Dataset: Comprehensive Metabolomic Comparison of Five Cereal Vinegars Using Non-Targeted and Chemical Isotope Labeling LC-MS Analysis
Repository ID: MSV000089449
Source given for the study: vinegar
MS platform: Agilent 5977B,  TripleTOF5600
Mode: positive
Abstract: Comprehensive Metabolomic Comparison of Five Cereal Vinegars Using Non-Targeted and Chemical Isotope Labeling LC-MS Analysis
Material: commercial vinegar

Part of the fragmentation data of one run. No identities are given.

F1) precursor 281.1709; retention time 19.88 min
mass;I(rel)
281.168;1.000
265.030;0.310
151.028;0.270
191.010;0.263
150.031;0.215
248.989;0.185
135.072;0.136
105.076;0.120
176.988;0.117
149.023;0.107

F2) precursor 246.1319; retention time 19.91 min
mass;I(rel)
246.130;1.000
228.126;0.722
84.078;0.438
201.053;0.226
151.079;0.196
127.049;0.180
70.065;0.178
171.037;0.139
56.969;0.120
77.043;0.047

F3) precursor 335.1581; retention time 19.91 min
mass;I(rel)
120.081;1.000
166.089;0.277
289.104;0.097
229.075;0.043

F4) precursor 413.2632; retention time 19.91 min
mass;I(rel)
413.268;1.000
367.184;0.145
220.116;0.113

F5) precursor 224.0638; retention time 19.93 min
mass;I(rel)
208.032;1.000
192.000;0.666
190.999;0.169
207.030;0.168
161.952;0.136
177.984;0.081
176.980;0.081
116.005;0.077
134.014;0.071
115.004;0.049

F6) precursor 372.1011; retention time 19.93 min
mass;I(rel)
268.000;1.000
266.994;0.473
356.074;0.465
251.968;0.418
73.048;0.284
282.054;0.208
250.966;0.205
248.987;0.187
267.009;0.158
179.968;0.145

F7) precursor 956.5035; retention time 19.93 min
mass;I(rel)
619.308;1.000
956.498;0.904
825.405;0.639
602.279;0.402
619.282;0.216
217.136;0.207
619.264;0.146
939.434;0.108
359.178;0.089
619.338;0.087

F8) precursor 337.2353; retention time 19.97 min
mass;I(rel)
337.236;1.000
319.258;0.065
223.110;0.054

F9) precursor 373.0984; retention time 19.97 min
mass;I(rel)
268.994;1.000
357.070;0.600
250.987;0.354
73.048;0.337
266.998;0.330
214.084;0.296
252.965;0.195
197.124;0.162
132.102;0.124
251.961;0.115

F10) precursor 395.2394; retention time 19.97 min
mass;I(rel)
395.238;1.000
359.243;0.127
377.242;0.104
355.200;0.067
295.206;0.046
230.057;0.027
149.030;0.022
359.221;0.017

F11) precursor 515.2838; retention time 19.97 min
mass;I(rel)
144.100;1.000
120.081;0.456
291.172;0.364
70.068;0.194
469.128;0.191
197.126;0.115
515.288;0.114
372.203;0.085
497.271;0.084

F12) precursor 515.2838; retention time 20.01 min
mass;I(rel)
144.102;1.000
120.081;0.518
291.162;0.363
515.278;0.321
469.123;0.231
70.067;0.143
149.997;0.052
103.058;0.043

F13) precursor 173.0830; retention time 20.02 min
mass;I(rel)
90.904;1.000
173.085;0.455
131.932;0.398
103.028;0.278
72.940;0.148
55.935;0.129
129.034;0.098
91.053;0.083
84.965;0.080
88.014;0.054

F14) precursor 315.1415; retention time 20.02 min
mass;I(rel)
120.079;1.000
121.085;0.729
103.058;0.281
269.130;0.228
166.082;0.214
104.059;0.184
167.096;0.179
167.076;0.143
269.142;0.136
95.008;0.135

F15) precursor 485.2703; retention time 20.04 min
mass;I(rel)
485.282;1.000
485.259;0.418
485.168;0.149
485.125;0.120
485.229;0.030

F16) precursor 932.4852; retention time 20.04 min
mass;I(rel)
654.319;1.000
767.396;0.788
932.478;0.726
583.283;0.633
526.270;0.247
469.237;0.208
441.241;0.129
555.270;0.110
914.486;0.109
233.166;0.096

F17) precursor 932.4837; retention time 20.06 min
mass;I(rel)
932.478;1.000
767.403;0.837
654.311;0.762
583.286;0.659
526.264;0.417
654.341;0.226
577.333;0.184
441.241;0.139
469.233;0.118
469.251;0.100

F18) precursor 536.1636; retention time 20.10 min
mass;I(rel)
281.051;1.000
147.066;0.227
221.084;0.198
519.136;0.166
415.046;0.148
265.026;0.118
519.158;0.110
326.972;0.110
503.090;0.109
265.015;0.099

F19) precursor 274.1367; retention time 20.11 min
mass;I(rel)
201.048;1.000
173.049;0.401
274.134;0.121
183.025;0.066
77.038;0.064
72.939;0.062
152.061;0.060

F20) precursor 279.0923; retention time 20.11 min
mass;I(rel)
149.023;1.000
201.044;0.188
279.093;0.116
121.029;0.086

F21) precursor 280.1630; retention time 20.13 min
mass;I(rel)
150.027;1.000
149.024;0.702
202.049;0.128
122.031;0.094
121.029;0.063
149.082;0.046
234.118;0.044
201.054;0.040

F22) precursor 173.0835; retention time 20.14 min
mass;I(rel)
90.903;1.000
131.927;0.175
55.937;0.162
103.032;0.147
56.950;0.109
88.013;0.098
71.064;0.095
132.003;0.074
76.024;0.070
77.035;0.056

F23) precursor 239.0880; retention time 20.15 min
mass;I(rel)
156.895;1.000
65.042;0.644
123.079;0.591
93.072;0.514
79.056;0.237

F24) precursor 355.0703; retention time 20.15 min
mass;I(rel)
267.005;1.000
250.968;0.404
73.046;0.283
337.122;0.281
189.166;0.281
165.074;0.262
206.997;0.220
173.128;0.201
152.061;0.189
210.141;0.148

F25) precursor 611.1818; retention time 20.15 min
mass;I(rel)
356.068;1.000
356.085;0.722
355.076;0.696
416.030;0.590
267.998;0.500
266.993;0.472
281.039;0.431
221.081;0.406
385.964;0.379
147.064;0.195

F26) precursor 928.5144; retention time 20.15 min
mass;I(rel)
591.307;1.000
460.207;0.416
928.528;0.409
582.327;0.348
573.302;0.309
332.161;0.279
910.422;0.270
217.131;0.219
435.265;0.218
554.320;0.210

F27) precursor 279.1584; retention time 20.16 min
mass;I(rel)
149.022;1.000
201.044;0.147
121.030;0.100
65.039;0.047

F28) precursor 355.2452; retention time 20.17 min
mass;I(rel)
266.998;1.000
355.241;0.577
181.070;0.449
250.962;0.353
196.127;0.312
196.094;0.312
109.104;0.232
97.067;0.219
165.060;0.214
81.075;0.200

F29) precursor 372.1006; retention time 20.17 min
mass;I(rel)
267.998;1.000
266.995;0.486
251.968;0.429
73.051;0.302
282.053;0.265
356.073;0.191
249.986;0.151
268.979;0.148
356.058;0.138
206.997;0.130

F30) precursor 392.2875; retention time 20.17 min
mass;I(rel)
149.023;1.000
150.027;0.678
339.257;0.126
122.030;0.057
152.986;0.042

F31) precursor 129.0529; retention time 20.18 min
mass;I(rel)
55.937;1.000
71.932;0.275
55.058;0.115
96.960;0.064
84.958;0.045

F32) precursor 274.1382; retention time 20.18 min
mass;I(rel)
201.044;1.000
228.129;0.356
173.049;0.207
117.069;0.113
77.036;0.069
91.054;0.067
141.066;0.042

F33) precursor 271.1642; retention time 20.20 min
mass;I(rel)
157.095;1.000
225.160;0.639
91.061;0.152

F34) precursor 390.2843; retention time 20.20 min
mass;I(rel)
357.065;1.000
268.993;0.868
337.241;0.864
319.223;0.841
252.957;0.421
252.977;0.374
372.240;0.340
319.232;0.210
267.002;0.192
301.211;0.102

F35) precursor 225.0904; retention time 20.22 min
mass;I(rel)
209.030;1.000
192.998;0.581
191.009;0.209
151.058;0.124
75.023;0.102
178.077;0.101
207.034;0.097
162.956;0.064
84.959;0.062
91.054;0.048

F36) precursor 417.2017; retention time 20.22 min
mass;I(rel)
242.153;1.000
270.141;0.231
358.094;0.177
134.093;0.163
232.113;0.143
371.195;0.136
143.079;0.126
200.115;0.099
369.184;0.090
143.085;0.084

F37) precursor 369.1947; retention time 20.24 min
mass;I(rel)
369.197;1.000
333.173;0.575
251.096;0.566
221.082;0.148
351.194;0.113
207.073;0.112
237.078;0.107
195.069;0.078
223.098;0.078
223.090;0.065

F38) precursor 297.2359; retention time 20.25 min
mass;I(rel)
248.988;1.000
281.043;0.902
265.014;0.802
207.036;0.492
191.000;0.438
281.056;0.370
205.016;0.251
192.970;0.188
281.063;0.172
246.979;0.100

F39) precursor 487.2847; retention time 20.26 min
mass;I(rel)
487.286;1.000
251.097;0.035
369.189;0.032
355.257;0.031
255.102;0.009
130.057;0.006

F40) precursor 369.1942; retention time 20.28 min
mass;I(rel)
333.169;1.000
369.197;0.948
251.097;0.298
195.067;0.251
223.102;0.187
351.167;0.176
71.950;0.106
315.181;0.084
151.042;0.077
235.103;0.072

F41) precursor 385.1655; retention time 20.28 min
mass;I(rel)
267.074;1.000
349.143;0.803
267.057;0.457
237.060;0.303
138.983;0.261
279.073;0.246
189.047;0.203
211.040;0.196
249.064;0.194
385.165;0.193

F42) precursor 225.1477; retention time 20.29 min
mass;I(rel)
192.998;1.000
209.027;0.527
91.056;0.246
166.061;0.166
120.997;0.142
164.968;0.124
135.003;0.100
209.040;0.093
67.056;0.088
103.050;0.087

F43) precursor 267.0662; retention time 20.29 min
mass;I(rel)
221.130;1.000
231.131;0.730
165.094;0.370
221.109;0.286
156.893;0.241
72.935;0.164
67.048;0.157
151.090;0.118

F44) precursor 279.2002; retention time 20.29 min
mass;I(rel)
149.024;1.000
201.047;0.160
121.028;0.100
65.041;0.051
93.035;0.046

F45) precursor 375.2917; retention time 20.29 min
mass;I(rel)
270.994;1.000
187.074;0.831
109.064;0.762
159.043;0.613
73.050;0.415
243.089;0.379
81.070;0.328
169.057;0.316
135.011;0.282
69.072;0.101

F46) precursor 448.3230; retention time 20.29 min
mass;I(rel)
448.322;1.000
118.083;0.371
137.043;0.184
386.261;0.103
368.248;0.101
162.092;0.067
72.082;0.045

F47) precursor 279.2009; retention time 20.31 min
mass;I(rel)
149.023;1.000
201.045;0.139
121.027;0.104
65.041;0.054
93.034;0.052

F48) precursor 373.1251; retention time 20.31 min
mass;I(rel)
252.964;1.000
283.053;0.879
250.974;0.808
357.068;0.803
269.004;0.652
267.004;0.595
268.990;0.578
225.093;0.401
281.082;0.387
73.048;0.373

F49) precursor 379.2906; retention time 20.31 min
mass;I(rel)
361.285;1.000
135.090;0.417
364.104;0.365
263.179;0.310
186.923;0.262
177.095;0.255
204.963;0.171
315.158;0.085
136.097;0.056

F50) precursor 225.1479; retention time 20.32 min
mass;I(rel)
209.031;1.000
192.992;0.618
207.075;0.262
105.029;0.203
191.015;0.183
189.121;0.182
91.056;0.158
209.018;0.144
193.006;0.138
166.980;0.128

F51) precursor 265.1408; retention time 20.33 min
mass;I(rel)
84.963;1.000
247.137;0.568
55.054;0.134

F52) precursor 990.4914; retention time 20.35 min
mass;I(rel)
619.304;1.000
990.478;0.918
859.392;0.485
488.209;0.235
602.269;0.120
972.444;0.110
602.287;0.108
359.178;0.102
217.134;0.096
730.361;0.085

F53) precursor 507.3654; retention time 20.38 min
mass;I(rel)
317.200;1.000
402.148;0.844
369.207;0.809
277.225;0.701
373.192;0.542
325.159;0.506
180.106;0.377
251.179;0.222
137.128;0.164
70.066;0.117

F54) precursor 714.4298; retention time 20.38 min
mass;I(rel)
385.170;1.000
367.155;0.702
267.068;0.668
349.146;0.561
557.268;0.418
560.277;0.325
227.034;0.222
438.177;0.203
660.380;0.189
596.301;0.180

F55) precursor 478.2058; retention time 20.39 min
mass;I(rel)
401.156;1.000
183.066;0.134
461.184;0.130
231.095;0.112
219.094;0.110
218.094;0.105
170.071;0.085
219.106;0.077
217.091;0.077
151.049;0.074

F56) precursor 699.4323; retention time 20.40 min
mass;I(rel)
369.195;1.000
699.432;0.804
333.171;0.142
211.063;0.099

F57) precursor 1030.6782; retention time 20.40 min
mass;I(rel)
700.433;1.000
369.202;0.191
699.422;0.132
699.455;0.066
700.260;0.066
370.180;0.060
370.205;0.048

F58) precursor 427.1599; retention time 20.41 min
mass;I(rel)
310.118;1.000
333.165;0.783
292.103;0.659
350.146;0.635
167.057;0.478
369.187;0.415
427.160;0.382
211.068;0.246
373.165;0.238
228.027;0.233

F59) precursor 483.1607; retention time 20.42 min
mass;I(rel)
483.164;1.000
369.188;0.048
227.035;0.038
166.084;0.032
349.140;0.031
211.062;0.024

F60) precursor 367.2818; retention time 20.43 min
mass;I(rel)
228.035;1.000
227.041;0.665
143.988;0.303
239.060;0.292
72.937;0.242
149.022;0.154
125.986;0.142
91.052;0.120
55.939;0.094
221.093;0.094

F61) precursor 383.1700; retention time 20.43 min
mass;I(rel)
347.140;1.000
257.096;0.626
225.033;0.622
283.124;0.328
227.043;0.294
383.175;0.287
365.207;0.280
337.187;0.269
337.207;0.269
265.069;0.238

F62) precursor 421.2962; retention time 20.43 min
mass;I(rel)
367.159;1.000
349.141;0.975
267.065;0.568
385.167;0.364
227.033;0.346
367.139;0.333
403.178;0.280
329.127;0.252
227.046;0.243
211.044;0.202

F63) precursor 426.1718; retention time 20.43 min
mass;I(rel)
227.036;1.000
349.149;0.938
267.064;0.674
367.146;0.385
385.161;0.335
228.034;0.213
244.034;0.204
239.062;0.156
225.026;0.136
262.067;0.130

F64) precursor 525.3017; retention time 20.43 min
mass;I(rel)
525.295;1.000
353.231;0.178
363.259;0.169
281.155;0.085
363.238;0.072
281.127;0.064
369.198;0.049

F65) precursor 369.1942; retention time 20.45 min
mass;I(rel)
369.196;1.000
333.174;0.639
211.062;0.438
251.092;0.301
181.052;0.115
195.071;0.109
351.175;0.087
351.192;0.074
240.070;0.069
223.099;0.067

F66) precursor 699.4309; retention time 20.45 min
mass;I(rel)
369.193;1.000
699.433;0.714
333.174;0.177
211.064;0.099
251.094;0.047
351.182;0.047

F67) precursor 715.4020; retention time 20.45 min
mass;I(rel)
385.164;1.000
715.399;0.769
349.145;0.514
267.067;0.464
227.035;0.453
367.155;0.344
350.142;0.127
386.170;0.111
368.163;0.096
386.139;0.071

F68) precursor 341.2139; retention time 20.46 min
mass;I(rel)
152.060;1.000
227.089;0.814
229.037;0.736
182.081;0.729
251.061;0.685
165.069;0.625
91.058;0.619
323.082;0.583
97.066;0.426
65.040;0.392

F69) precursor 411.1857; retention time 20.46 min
mass;I(rel)
375.211;1.000
370.188;0.532
334.182;0.506
370.204;0.499
375.196;0.335
241.104;0.215
349.210;0.194
80.948;0.156
252.093;0.110
411.190;0.070

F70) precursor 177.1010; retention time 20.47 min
mass;I(rel)
72.936;1.000
55.933;0.438
84.959;0.337
91.056;0.209
60.986;0.057
55.944;0.055

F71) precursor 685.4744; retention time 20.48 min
mass;I(rel)
341.016;1.000
430.094;0.960
353.226;0.899
355.239;0.775
491.301;0.753
354.226;0.533
429.091;0.449
613.420;0.342
221.085;0.274
356.061;0.246

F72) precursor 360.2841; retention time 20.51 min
mass;I(rel)
160.132;1.000
86.097;0.953
201.156;0.374
128.110;0.209
111.078;0.167
289.185;0.090
141.072;0.063
95.088;0.051
69.071;0.044

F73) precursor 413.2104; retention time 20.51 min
mass;I(rel)
367.197;1.000
375.229;0.225
331.154;0.211
395.194;0.115
367.155;0.111
171.000;0.076
112.085;0.061

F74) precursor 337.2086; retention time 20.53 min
mass;I(rel)
135.077;1.000
191.065;0.680
149.094;0.600
162.913;0.470
231.097;0.374
99.044;0.245
93.073;0.237

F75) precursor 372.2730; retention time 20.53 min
mass;I(rel)
267.998;1.000
356.068;0.532
251.970;0.526
266.998;0.406
73.047;0.382
250.970;0.317
282.043;0.278
355.111;0.234
249.984;0.185
266.978;0.180

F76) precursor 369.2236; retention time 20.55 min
mass;I(rel)
333.175;1.000
251.094;0.780
211.065;0.336
351.187;0.329
223.096;0.288
195.070;0.271
181.053;0.176
315.162;0.141
221.091;0.129
153.025;0.107

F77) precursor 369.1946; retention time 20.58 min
mass;I(rel)
369.191;1.000
333.171;0.574
251.093;0.468
211.061;0.403
351.188;0.145
195.072;0.102
225.084;0.094
351.172;0.094
315.164;0.082
223.100;0.078

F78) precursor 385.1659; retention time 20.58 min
mass;I(rel)
267.068;1.000
227.033;0.493
349.146;0.340
367.151;0.274
225.020;0.186
265.056;0.164
385.171;0.144
211.035;0.135
209.031;0.134
237.051;0.107

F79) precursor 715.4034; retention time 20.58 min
mass;I(rel)
267.064;1.000
385.159;0.932
349.144;0.397
227.035;0.364
367.160;0.361
386.172;0.177
350.159;0.109
251.073;0.106
265.043;0.091
268.072;0.085

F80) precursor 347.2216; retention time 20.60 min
mass;I(rel)
293.218;1.000
81.072;0.438
333.180;0.355
301.173;0.338
347.226;0.317
79.059;0.260
275.208;0.242
70.079;0.204
171.051;0.191
121.105;0.161

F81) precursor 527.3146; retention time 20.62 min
mass;I(rel)
527.310;1.000
86.096;0.094
465.307;0.088
333.188;0.074
256.172;0.065
195.069;0.028

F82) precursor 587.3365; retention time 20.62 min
mass;I(rel)
333.178;1.000
246.116;0.430

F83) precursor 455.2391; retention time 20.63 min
mass;I(rel)
279.237;1.000
297.237;0.688
279.221;0.555
261.232;0.323
315.178;0.236

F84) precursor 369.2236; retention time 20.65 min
mass;I(rel)
369.222;1.000
211.064;0.336
333.169;0.286
333.209;0.136
181.050;0.080
291.197;0.076
225.087;0.067
165.065;0.058
151.014;0.055
313.103;0.053

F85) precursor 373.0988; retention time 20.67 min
mass;I(rel)
268.996;1.000
357.066;0.553
283.043;0.478
73.048;0.455
267.010;0.380
252.963;0.370
250.990;0.205
251.972;0.137
250.961;0.136
313.108;0.122

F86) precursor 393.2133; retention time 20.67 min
mass;I(rel)
151.029;1.000
277.210;0.739
93.071;0.428
81.068;0.400
133.102;0.384
277.222;0.369
147.114;0.359
137.099;0.346
159.122;0.280
150.019;0.181

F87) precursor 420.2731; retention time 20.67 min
mass;I(rel)
420.271;1.000
124.040;0.568
149.020;0.136
124.032;0.099
161.053;0.056
57.077;0.050

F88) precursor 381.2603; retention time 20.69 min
mass;I(rel)
381.260;1.000
363.176;0.094
188.069;0.051
278.113;0.028
337.092;0.015

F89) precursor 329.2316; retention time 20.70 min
mass;I(rel)
98.983;1.000
176.991;0.374
95.080;0.292
297.087;0.258
184.140;0.254
72.082;0.222
132.094;0.172
80.975;0.168
193.120;0.156
97.067;0.147

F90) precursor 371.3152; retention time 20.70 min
mass;I(rel)
266.999;1.000
250.967;0.383
355.067;0.302
73.050;0.243
281.050;0.148
248.990;0.132
222.936;0.122
335.191;0.108
265.015;0.100
268.979;0.070

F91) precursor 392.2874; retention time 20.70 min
mass;I(rel)
149.023;1.000
150.026;0.674
178.087;0.200
150.096;0.092
71.086;0.071
72.089;0.064
229.108;0.057

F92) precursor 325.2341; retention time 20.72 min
mass;I(rel)
325.233;1.000
207.171;0.100
138.088;0.071
144.077;0.062
87.099;0.032
79.057;0.031
283.123;0.029
182.090;0.023
182.101;0.023
71.088;0.015

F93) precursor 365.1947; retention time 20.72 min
mass;I(rel)
365.192;1.000
211.056;0.145
195.052;0.139
207.088;0.108
294.226;0.086
135.014;0.029
55.054;0.018

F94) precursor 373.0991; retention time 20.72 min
mass;I(rel)
268.999;1.000
250.974;0.555
252.966;0.500
266.998;0.487
357.075;0.397
73.047;0.314
357.059;0.265
224.943;0.184
180.966;0.141
267.030;0.129

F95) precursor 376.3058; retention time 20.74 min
mass;I(rel)
277.179;1.000
376.306;0.777
305.181;0.699
263.167;0.406
270.210;0.329
233.179;0.229
232.167;0.229
81.068;0.180
131.082;0.115
123.044;0.111

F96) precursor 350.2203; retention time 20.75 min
mass;I(rel)
211.063;1.000
333.179;0.902
155.106;0.458
156.111;0.316
279.231;0.307
81.073;0.269
67.056;0.207
68.058;0.199
315.154;0.163
157.114;0.159

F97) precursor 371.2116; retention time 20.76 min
mass;I(rel)
266.999;1.000
250.969;0.475
371.213;0.357
355.071;0.315
73.049;0.256
248.988;0.199
335.184;0.175
281.049;0.150
265.024;0.115
129.055;0.093

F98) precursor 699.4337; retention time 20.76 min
mass;I(rel)
369.192;1.000
699.431;0.893
333.175;0.172
211.060;0.133
367.215;0.075
351.176;0.073
353.228;0.055
369.096;0.048
367.169;0.042

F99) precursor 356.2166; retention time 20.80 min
mass;I(rel)
211.138;1.000
197.139;0.254
73.049;0.201
303.156;0.189
86.097;0.151
193.093;0.151
195.073;0.101
267.998;0.059
157.097;0.045

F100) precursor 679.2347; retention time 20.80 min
mass;I(rel)
440.151;1.000
147.047;0.165
